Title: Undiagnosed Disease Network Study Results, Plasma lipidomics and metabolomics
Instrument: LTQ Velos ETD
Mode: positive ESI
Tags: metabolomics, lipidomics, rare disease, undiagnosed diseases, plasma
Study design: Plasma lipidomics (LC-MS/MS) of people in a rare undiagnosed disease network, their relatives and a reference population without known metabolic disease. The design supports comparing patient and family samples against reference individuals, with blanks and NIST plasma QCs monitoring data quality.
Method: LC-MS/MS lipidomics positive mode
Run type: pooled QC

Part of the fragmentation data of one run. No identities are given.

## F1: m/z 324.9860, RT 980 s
59.086 54
113.074 138
121.106 146
123.083 264
129.081 83
137.166 104
151.071 120
164.962 63
191.941 49
193.098 82
208.105 50
220.229 52
251.228 148
253.169 59
263.023 94
266.144 53
267.241 141
289.284 262
293.301 150
297.344 222
307.295 999
308.297 60

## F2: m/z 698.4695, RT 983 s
205.155 14
209.140 12
355.048 21
367.063 22
368.875 14
371.078 12
445.169 14
514.607 28
517.535 16
518.357 15
536.822 16
574.434 32
583.315 12
611.241 999
622.551 15
638.417 272
639.370 484
663.397 33
679.299 39
680.512 106
681.399 79
682.254 20

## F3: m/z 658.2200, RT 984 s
163.060 65
165.057 12
181.071 12
223.064 13
237.079 999
238.080 299
239.076 413
281.053 11
311.098 49
312.100 27
313.095 45

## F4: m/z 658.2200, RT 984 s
237.030 105
238.091 35
239.029 61
311.032 12
313.093 16
373.108 13
447.159 11
608.279 122
609.129 999

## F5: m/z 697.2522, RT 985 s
262.257 26
298.018 26
313.139 20
323.227 26
325.117 27
514.726 46
516.417 254
519.414 32
534.423 77
535.582 22
545.224 55
573.670 20
598.766 26
607.456 22
619.450 24
637.412 89
638.468 999
661.620 46
666.267 22
679.541 107
680.493 45
688.564 40

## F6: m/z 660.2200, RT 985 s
163.061 70
164.060 20
165.057 45
237.080 915
238.080 527
239.076 999
240.077 221
241.072 122
282.052 10
283.048 17
301.061 11
311.098 30
312.099 29
313.096 66
314.098 27
315.094 22
357.065 10

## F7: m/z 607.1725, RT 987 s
133.050 19
147.066 40
149.045 213
163.060 999
167.055 26
181.071 188
207.032 60
221.084 96
223.027 26
225.043 176
237.079 611
239.095 30
241.038 46
281.051 287
297.046 42
299.062 220
311.098 231
341.017 67
355.070 42
359.028 46
385.117 42
415.036 31

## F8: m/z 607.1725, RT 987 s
132.957 67
149.001 69
163.012 938
180.947 62
207.044 51
223.038 28
225.117 19
237.070 999
237.983 14
281.065 48
299.092 18
311.091 840
311.797 41
355.061 34
383.751 16
385.085 799
429.110 43
503.131 21

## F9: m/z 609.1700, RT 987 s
149.045 155
163.061 999
164.060 112
165.057 202
181.071 192
183.068 39
221.084 60
225.043 108
237.079 480
238.080 138
239.076 199
281.052 166
282.051 75
283.049 107
299.062 110
300.063 46
301.059 94
311.098 185
312.098 70
313.095 140
341.016 39
387.114 41

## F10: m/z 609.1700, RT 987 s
133.066 90
149.118 75
163.013 805
164.031 209
164.998 262
181.050 55
207.108 39
209.159 51
237.068 999
238.105 314
239.048 515
281.139 51
282.043 29
283.000 38
311.107 602
312.103 327
313.061 545
357.132 36
385.152 364
386.132 204
387.098 648
431.121 37

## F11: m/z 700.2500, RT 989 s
175.164 160
183.928 354
237.067 933
267.092 127
355.048 638
401.249 85
406.315 87
416.174 231
527.365 196
542.280 114
555.301 67
577.148 618
583.597 70
597.721 69
609.070 257
613.386 191
623.236 999
639.460 418
640.177 198
650.195 618
651.142 196
683.456 137

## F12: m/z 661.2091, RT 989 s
237.066 30
238.034 42
239.034 59
240.074 31
241.105 36
315.198 12
611.587 47
613.051 999
613.719 22

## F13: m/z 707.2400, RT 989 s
116.873 58
149.985 56
168.026 57
184.073 999
185.076 268
186.078 169
228.212 59
228.239 56
314.866 49
388.443 57
524.503 185
570.798 55
647.494 73
648.493 460

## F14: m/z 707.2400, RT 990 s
184.014 230
185.055 102
186.136 35
322.151 34
323.356 34
437.271 33
443.193 29
524.527 26
559.413 37
566.439 29
595.444 32
607.306 33
609.478 32
619.475 52
647.411 180
648.485 999
651.463 122
671.728 45
688.994 82
689.626 96
690.410 37
707.234 83

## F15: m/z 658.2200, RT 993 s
163.060 59
181.072 13
237.079 999
238.080 303
239.076 402
281.050 10
311.098 47
312.100 23
313.096 45

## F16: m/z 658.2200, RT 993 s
237.009 119
238.020 41
238.998 59
311.082 17
371.078 14
373.065 18
607.589 33
608.458 118
609.094 999

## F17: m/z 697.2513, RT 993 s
169.013 164
243.307 59
373.821 89
416.259 62
480.413 28
493.530 38
516.476 167
517.557 322
519.344 131
529.572 28
534.518 200
535.546 144
551.703 63
575.586 30
601.372 74
604.526 64
620.850 102
638.603 999
639.296 85
680.285 332

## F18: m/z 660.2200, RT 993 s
149.045 13
163.061 73
164.060 13
165.057 62
207.031 11
207.046 10
209.031 16
237.079 974
238.080 530
239.076 999
240.077 226
241.072 150
284.801 10
311.099 33
312.100 30
313.095 95
314.094 24
372.135 11
389.424 11
449.436 11
545.651 11

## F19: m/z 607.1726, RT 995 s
133.050 14
147.066 34
149.045 192
163.060 999
167.056 18
181.071 190
207.032 55
221.084 101
223.028 22
225.043 176
237.079 598
239.095 21
241.038 41
281.051 285
297.046 33
299.062 230
311.098 233
341.018 57
355.070 31
359.029 43
385.117 39
415.037 26

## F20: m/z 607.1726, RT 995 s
132.939 88
148.996 66
163.001 834
181.015 51
207.044 49
223.115 22
225.131 13
237.054 999
238.045 19
281.040 63
295.153 11
299.157 15
311.089 867
355.110 37
385.063 730
429.160 36
503.036 24
551.260 39
588.963 11

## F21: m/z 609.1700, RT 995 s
149.045 174
163.060 999
164.060 147
165.057 203
181.071 237
182.072 42
183.067 50
207.032 51
221.084 80
225.043 171
227.040 50
237.079 485
238.080 138
239.076 181
281.052 163
282.052 75
283.048 135
299.062 158
301.058 128
311.098 117
312.098 49
313.095 117

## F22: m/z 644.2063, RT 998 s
207.010 33
222.947 19
237.047 999
311.074 180
355.121 26
371.035 77
372.994 17
385.175 63
445.079 11
459.189 23
625.582 17
626.574 18
627.489 15

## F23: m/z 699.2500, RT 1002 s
107.118 48
142.953 42
146.982 106
221.084 95
223.064 67
261.849 50
281.050 144
282.049 95
299.060 87
300.061 79
300.917 59
349.016 57
355.070 921
356.070 999
371.758 46
391.349 70
459.422 49
515.463 81
516.475 346
603.735 49
639.456 63
640.466 566

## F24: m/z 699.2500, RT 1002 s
281.085 73
282.003 67
297.176 49
299.145 42
355.042 343
356.022 408
371.136 35
516.461 23
537.516 25
546.960 23
561.344 29
576.187 34
577.922 282
596.036 65
639.436 134
640.432 999
641.429 37
643.565 34
670.059 24
680.585 50
681.682 32
685.648 29

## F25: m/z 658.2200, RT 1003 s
163.060 67
165.057 15
181.071 15
223.062 11
237.079 999
238.080 289
239.076 421
281.051 10
311.098 54
312.098 29
313.096 49

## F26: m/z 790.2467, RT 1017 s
147.066 34
149.045 146
167.055 18
184.074 83
207.033 34
221.084 57
223.064 135
225.043 93
237.079 675
266.999 132
281.051 366
285.010 244
299.061 249
311.098 31
326.967 24
341.018 381
344.979 27
355.070 999
359.029 330
371.101 49
415.037 77
429.089 110

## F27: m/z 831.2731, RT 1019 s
184.007 999
184.962 242
200.102 30
221.987 116
355.024 104
445.024 36
470.351 62
488.997 221
611.535 68
628.308 38
649.122 34
653.069 56
709.920 49
711.066 203
727.021 123
731.401 144
740.997 66
750.415 33
771.460 68
780.531 33
814.065 90
815.433 62

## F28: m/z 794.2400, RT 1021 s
149.045 42
184.073 999
185.077 156
223.064 42
237.080 158
238.080 72
239.077 89
281.052 40
282.053 42
283.050 69
287.007 41
299.059 36
301.060 51
341.018 46
342.018 39
343.016 89
355.070 99
356.070 91
357.068 217
358.068 90
359.064 66
361.025 60

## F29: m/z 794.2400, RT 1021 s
184.017 406
280.919 272
282.039 161
282.980 340
357.033 238
373.055 233
430.078 149
431.079 515
432.014 262
433.099 394
447.146 235
448.109 172
504.110 197
505.079 937
506.080 475
507.020 684
521.107 153
735.336 229
743.332 171
744.582 658
745.216 999
759.079 712

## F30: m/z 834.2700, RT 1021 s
222.120 482
237.177 633
262.165 415
287.315 335
356.143 268
357.150 259
491.387 999
504.273 378
506.393 437
546.689 416
635.019 402
647.292 456
655.171 355
675.598 904
692.619 472
712.926 818
729.328 585
776.653 526
790.699 455
816.870 628
817.848 332
819.190 273

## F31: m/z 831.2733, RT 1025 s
184.024 999
222.014 25
355.948 58
476.328 29
488.512 138
490.679 29
506.517 70
507.547 22
550.543 28
646.877 23
648.444 36
668.605 26
695.579 27
701.719 57
711.563 50
742.698 23
756.461 33
770.898 48
771.539 262
772.712 407
784.791 41
813.630 37

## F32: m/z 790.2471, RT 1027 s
119.992 21
147.065 27
149.045 143
159.878 25
184.073 193
221.084 38
223.064 150
225.043 90
237.079 715
239.093 28
267.000 132
281.051 332
285.010 275
299.061 271
311.096 48
341.018 394
344.973 32
347.988 24
355.070 999
359.029 311
415.040 81
429.091 126

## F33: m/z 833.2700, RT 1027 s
184.084 250
266.731 65
332.388 70
358.836 64
372.300 78
445.926 117
547.270 61
563.262 219
564.140 178
578.962 86
580.161 257
635.171 230
636.136 715
710.452 62
712.223 247
727.359 133
728.210 98
773.676 999
784.044 120
796.697 80
814.732 120
815.653 69

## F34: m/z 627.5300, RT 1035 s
203.195 31
237.033 306
238.025 173
239.071 25
267.241 11
269.183 53
311.077 36
312.117 37
339.313 15
341.270 999
342.068 12
343.220 25
395.317 24
577.902 15
609.715 11

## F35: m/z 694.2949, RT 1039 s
105.036 13
109.101 999
111.911 11
119.052 14
127.112 35
133.068 19
145.068 25
163.061 23
184.073 10
201.131 249
237.079 254
311.098 105
392.389 36
429.089 13

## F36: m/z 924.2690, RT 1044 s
137.073 57
149.046 109
170.817 59
223.064 163
225.042 160
231.002 78
233.015 55
266.999 183
279.896 57
281.051 337
285.010 480
299.061 234
300.006 60
341.018 517
355.070 999
359.028 349
429.089 124
455.933 58
536.753 59
555.577 55
591.519 55
742.812 58

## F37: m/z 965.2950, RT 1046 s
387.171 63
397.214 55
623.318 65
684.346 73
686.320 84
778.482 334
779.507 125
780.578 65
802.515 315
803.572 230
827.476 57
828.542 999
829.510 828
834.593 67
861.394 54
879.481 186
880.384 458
902.329 115
907.493 344
929.376 62
946.601 180
947.599 257

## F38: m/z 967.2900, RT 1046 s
481.333 71
524.551 106
625.378 179
778.579 209
784.423 73
800.448 72
802.532 124
803.502 94
805.610 84
828.565 70
830.652 91
854.460 82
861.776 78
866.609 77
872.476 92
881.567 999
882.491 229
885.651 87
907.736 109
908.426 87
925.447 72
949.569 117

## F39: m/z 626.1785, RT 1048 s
147.066 14
149.045 57
163.061 44
221.084 162
237.079 184
239.095 49
266.999 44
281.051 123
285.010 90
299.062 88
326.967 11
341.017 11
344.977 12
355.070 999
359.029 10
371.065 37
373.081 11
400.985 82
415.037 70
418.995 23
489.056 24

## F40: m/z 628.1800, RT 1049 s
149.045 70
163.061 49
221.084 148
223.080 55
237.079 180
238.080 47
239.079 70
281.051 99
282.051 42
283.048 75
285.010 67
287.007 48
299.062 75
301.059 56
341.304 45
355.070 635
356.071 390
357.068 999
373.060 34
402.982 86
417.035 90
491.054 51

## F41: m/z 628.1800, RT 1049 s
223.067 17
237.041 645
238.009 236
239.046 350
269.239 31
281.115 17
313.062 18
341.238 424
342.227 86
355.001 505
355.999 323
357.017 999
371.113 20
373.113 36
576.778 30
578.170 151
579.088 898
594.997 291
596.115 32
609.684 31
610.974 504
612.273 13

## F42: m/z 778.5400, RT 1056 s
146.982 512
184.074 45
441.239 12
463.223 28
573.488 293
595.470 999
719.462 613
778.537 378

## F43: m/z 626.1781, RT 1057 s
147.066 14
149.045 59
163.061 34
221.084 151
237.080 128
239.095 52
266.999 43
281.051 121
285.010 91
299.062 88
341.019 11
344.978 12
355.070 999
371.065 31
400.985 72
415.037 71
418.996 18
489.056 24

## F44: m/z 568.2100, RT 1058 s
163.059 11
221.085 11
225.043 17
237.080 999
238.080 310
239.076 554
311.098 27
313.096 32

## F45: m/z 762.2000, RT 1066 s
223.064 732
224.064 165
225.045 287
266.999 153
281.051 656
282.052 263
283.048 317
285.010 334
286.010 125
287.007 161
299.061 486
300.062 144
301.060 229
341.018 159
343.016 129
355.070 999
356.070 546
357.068 941
359.028 100
361.026 120
429.088 107
431.086 145

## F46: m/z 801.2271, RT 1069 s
183.940 999
184.803 50
478.489 53
502.432 132
503.302 72
520.308 83
548.217 46
617.748 76
649.811 52
659.548 41
660.770 121
661.684 96
662.521 47
672.521 56
682.487 62
730.207 54
740.483 41
741.554 351
742.462 717
782.732 159
783.510 249
784.581 44

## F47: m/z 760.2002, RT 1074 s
125.000 24
149.046 13
184.073 999
185.077 330
186.078 275
187.081 37
207.032 26
209.010 11
223.064 182
225.043 80
266.999 54
281.051 199
285.009 113
297.083 13
299.062 135
341.018 67
355.070 445
359.028 40
371.101 25
429.087 51

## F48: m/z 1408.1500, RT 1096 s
367.112 18
685.540 29
686.527 36
703.516 923
704.510 999
705.591 176
717.493 30
718.532 39
807.654 12
886.561 553
887.582 700
888.527 180

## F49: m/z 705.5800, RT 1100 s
125.000 35
184.073 999
185.077 270
186.078 107

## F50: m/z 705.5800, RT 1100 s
184.004 999
184.997 285
186.023 105
686.555 48
687.596 127

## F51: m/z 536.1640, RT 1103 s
147.066 145
149.045 520
167.056 62
207.032 13
221.084 150
223.064 105
225.043 35
239.095 42
281.051 999
297.083 16
299.062 699
326.966 123
341.018 162
344.976 163
355.070 30
359.029 123
399.005 12
415.037 542
503.107 40

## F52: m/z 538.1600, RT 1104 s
147.066 250
149.045 940
150.044 113
151.042 249
167.055 108
221.084 179
223.066 130
281.051 920
282.052 388
283.048 999
299.062 629
300.062 285
301.059 732
328.963 205
341.018 90
343.016 200
344.977 108
346.974 273
361.026 155
415.037 126
416.037 144
417.035 843

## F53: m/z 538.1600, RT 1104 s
281.008 102
282.046 49
283.023 125
298.939 28
300.075 11
301.005 27
417.060 11
504.982 502
519.920 55
521.051 999

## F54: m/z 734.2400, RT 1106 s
184.021 951
184.981 146
185.992 33
237.019 55
238.013 26
238.999 73
240.065 11
683.027 18
684.222 134
685.088 999

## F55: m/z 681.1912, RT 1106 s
162.978 143
180.896 11
207.008 53
223.038 26
237.024 999
281.103 21
311.070 112
355.002 36
369.081 10
385.053 101
429.109 26
459.070 106

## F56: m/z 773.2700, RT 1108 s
100.865 49
132.042 53
177.124 44
184.073 999
185.077 310
186.078 146
207.062 51
313.327 54
320.667 63
424.223 57
742.479 53

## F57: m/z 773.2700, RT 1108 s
184.101 999
185.091 198
225.175 26
385.355 19
387.292 30
433.412 79
440.342 23
587.609 62
589.478 48
594.654 36
599.557 22
648.685 50
652.739 141
679.326 31
712.342 66
713.581 916
714.712 30
716.202 59
736.707 36
754.917 28
755.807 217
756.609 22

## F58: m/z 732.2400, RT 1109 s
125.000 11
163.061 14
184.073 999
237.079 419
238.080 117
239.076 136
311.098 19
313.096 11

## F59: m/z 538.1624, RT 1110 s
147.066 162
149.045 601
150.044 166
151.041 524
281.051 280
282.052 303
283.048 999
284.048 364
285.045 462
299.061 203
300.062 189
301.059 741
302.060 290
303.056 309
328.963 130
343.016 133
345.012 131
346.974 158
348.971 155
417.034 247
418.035 201
419.032 728

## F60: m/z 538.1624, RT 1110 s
281.020 33
282.117 23
283.069 106
284.061 53
285.072 50
299.154 13
301.109 21
506.246 43
507.074 435
521.554 18
523.050 999
